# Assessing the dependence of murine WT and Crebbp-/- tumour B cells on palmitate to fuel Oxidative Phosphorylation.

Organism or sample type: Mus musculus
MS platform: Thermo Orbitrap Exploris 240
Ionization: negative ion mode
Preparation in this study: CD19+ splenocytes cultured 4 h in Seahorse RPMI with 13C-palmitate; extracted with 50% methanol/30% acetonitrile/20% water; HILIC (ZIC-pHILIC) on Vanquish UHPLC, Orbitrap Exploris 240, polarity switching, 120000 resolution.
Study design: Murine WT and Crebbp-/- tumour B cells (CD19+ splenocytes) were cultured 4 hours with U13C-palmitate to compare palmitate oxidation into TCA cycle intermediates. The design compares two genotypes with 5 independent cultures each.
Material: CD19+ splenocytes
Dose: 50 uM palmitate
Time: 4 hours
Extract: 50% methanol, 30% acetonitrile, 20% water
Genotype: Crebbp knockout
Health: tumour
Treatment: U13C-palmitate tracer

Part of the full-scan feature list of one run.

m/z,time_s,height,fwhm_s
568.813,899,7.3e4,7
485.838,899,7.1e4,5
768.735,899,7.0e4,8
452.852,899,7.0e4,7
419.866,899,6.9e4,7
591.803,899,6.4e4,4
399.870,899,6.1e4,7
714.754,899,5.5e4,6
673.765,899,5.5e4,6
674.778,899,4.3e4,6
640.779,899,3.9e4,7
89.024,900,5.0e5,121
538.821,900,7.8e4,8
735.748,900,5.8e4,6
620.783,900,5.2e4,7
621.795,900,4.9e4,6
726.748,900,4.7e4,5
611.799,900,4.4e4,8
81.046,901,5.1e5,16
641.776,901,1.0e5,10
694.758,901,8.8e4,12
682.766,901,5.5e4,8
800.723,901,4.5e4,6
217.066,901,4.4e4,13
87.027,901,3.7e4,124
92.035,901,3.8e5,155
300.026,901,5.7e4,8
608.790,901,5.4e4,8
788.734,901,5.1e4,7
165.058,902,1.2e5,64
822.719,902,7.9e4,6
682.124,902,7.6e4,7
76.040,902,4.0e4,17
697.768,902,3.9e4,6
73.030,903,6.4e5,99
829.421,903,3.8e4,5
754.751,904,1.1e5,8
732.760,904,7.8e4,7
782.410,904,7.5e4,7
803.072,905,1.5e5,5
719.095,905,1.0e5,8
98.025,906,5.4e5,47
294.892,906,1.3e5,5
83.724,906,9.7e4,5
874.046,906,9.2e4,8
188.945,907,1.5e5,5
774.749,907,1.5e5,19
394.851,907,1.2e5,4
200.957,907,1.2e5,25
845.391,907,7.9e4,9
141.018,907,5.7e4,9
704.106,908,2.5e5,14
105.038,908,2.1e5,757
860.381,908,1.7e5,17
145.979,908,1.2e5,14
760.428,908,1.2e5,8
668.785,908,1.2e5,18
83.014,908,9.4e4,4
226.928,908,8.1e4,9
81.046,909,6.3e5,53
696.779,909,5.5e5,16
732.091,909,5.3e5,10
124.972,909,3.0e5,15
873.377,909,3.0e5,20
187.955,909,2.6e5,12
873.712,909,2.2e5,15
689.452,909,2.1e5,13
162.999,909,2.0e5,10
93.001,909,1.8e5,8
359.891,909,1.7e5,12
844.076,909,1.2e5,19
808.754,909,1.1e5,6
220.966,909,1.1e5,8
130.061,909,9.9e4,22
94.030,909,9.1e4,20
188.956,909,8.0e4,5
74.991,909,7.1e4,358
164.964,910,7.1e5,14
760.752,910,5.2e5,19
547.828,910,5.0e5,11
190.944,910,3.9e5,14
162.965,910,3.4e5,5
683.774,910,3.1e5,7
537.832,910,2.9e5,9
738.113,910,2.5e5,12
782.077,910,2.5e5,16
102.990,910,2.3e5,16
122.965,910,2.3e5,8
71.011,910,2.2e5,18
364.873,910,2.1e5,7
367.875,910,2.1e5,6
83.724,910,2.1e5,7
810.070,910,2.0e5,11
226.929,910,2.0e5,11
495.841,910,1.9e5,12
141.981,910,1.7e5,12
402.883,910,1.7e5,6
286.890,910,1.5e5,11
352.946,910,1.5e5,11
290.029,910,1.5e5,15
454.876,910,1.4e5,10
163.994,910,1.2e5,9
171.960,910,1.1e5,11
795.417,910,1.1e5,6
753.102,910,9.7e4,9
74.962,910,8.4e4,18
707.770,911,6.1e5,16
270.942,911,6.1e5,12
719.263,911,5.8e5,10
356.904,911,5.6e5,10
440.886,911,5.4e5,10
376.907,911,4.3e5,12
124.002,911,4.1e5,15
769.770,911,3.2e5,14
792.240,911,3.0e5,9
739.760,911,2.7e5,10
610.824,911,2.7e5,8
303.909,911,2.6e5,6
462.868,911,2.6e5,9
82.975,911,2.5e5,12
122.970,911,2.5e5,17
100.217,911,2.4e5,8
293.920,911,2.1e5,12
82.974,911,2.1e5,11
164.978,911,1.9e5,17
246.898,911,1.7e5,12
736.798,911,1.7e5,10
73.976,911,1.6e5,12
352.862,911,1.5e5,10
261.918,911,1.4e5,11
392.855,911,1.3e5,12
399.884,911,1.2e5,13
586.817,911,1.2e5,8
838.725,911,1.2e5,18
150.962,911,9.3e4,7
168.973,911,9.1e4,14
643.797,912,6.8e5,10
91.022,912,6.0e5,127
310.935,912,5.5e5,12
724.773,912,4.9e5,9
389.877,912,4.8e5,9
621.815,912,4.8e5,9
758.753,912,4.5e5,11
431.868,912,4.4e5,8
190.955,912,4.1e5,10
663.806,912,3.5e5,10
685.789,912,3.3e5,13
800.770,912,2.9e5,9
454.352,912,2.6e5,8
789.779,912,2.6e5,8
822.752,912,2.4e5,16
374.890,912,2.3e5,9
725.442,912,2.1e5,8
312.011,912,2.1e5,18
180.926,912,2.0e5,16
717.445,912,2.0e5,13
282.940,912,1.9e5,11
692.782,912,1.9e5,8
291.895,912,1.9e5,11
676.112,912,1.8e5,10
142.982,912,1.8e5,10
73.726,912,1.7e5,7
88.040,912,1.7e5,65
750.262,912,1.5e5,10
684.108,912,1.5e5,17
84.991,912,1.4e5,16
515.850,912,1.3e5,9
326.930,912,1.2e5,9
683.815,912,1.2e5,7
86.972,912,1.1e5,7
661.458,912,1.1e5,10
580.326,912,1.1e5,7
817.731,912,9.5e4,10
110.216,912,9.4e4,8
76.198,912,9.3e4,18
749.761,913,6.7e5,11
666.280,913,6.6e5,9
613.298,913,6.3e5,9
767.413,913,6.3e5,7
228.939,913,6.2e5,8
860.046,913,5.2e5,17
877.707,913,5.0e5,18
416.899,913,4.9e5,9
838.056,913,4.9e5,21
674.797,913,4.9e5,8
568.833,913,4.8e5,10
686.276,913,4.7e5,9
716.788,913,3.8e5,10
747.788,913,3.5e5,8
760.094,913,3.4e5,8
579.824,913,3.4e5,10
91.637,913,3.4e5,10
866.716,913,3.3e5,10
780.762,913,3.3e5,13
100.002,913,3.2e5,11
335.398,913,3.0e5,9
256.927,913,2.9e5,11
182.989,913,2.8e5,10
115.001,913,2.8e5,17
833.744,913,2.8e5,7
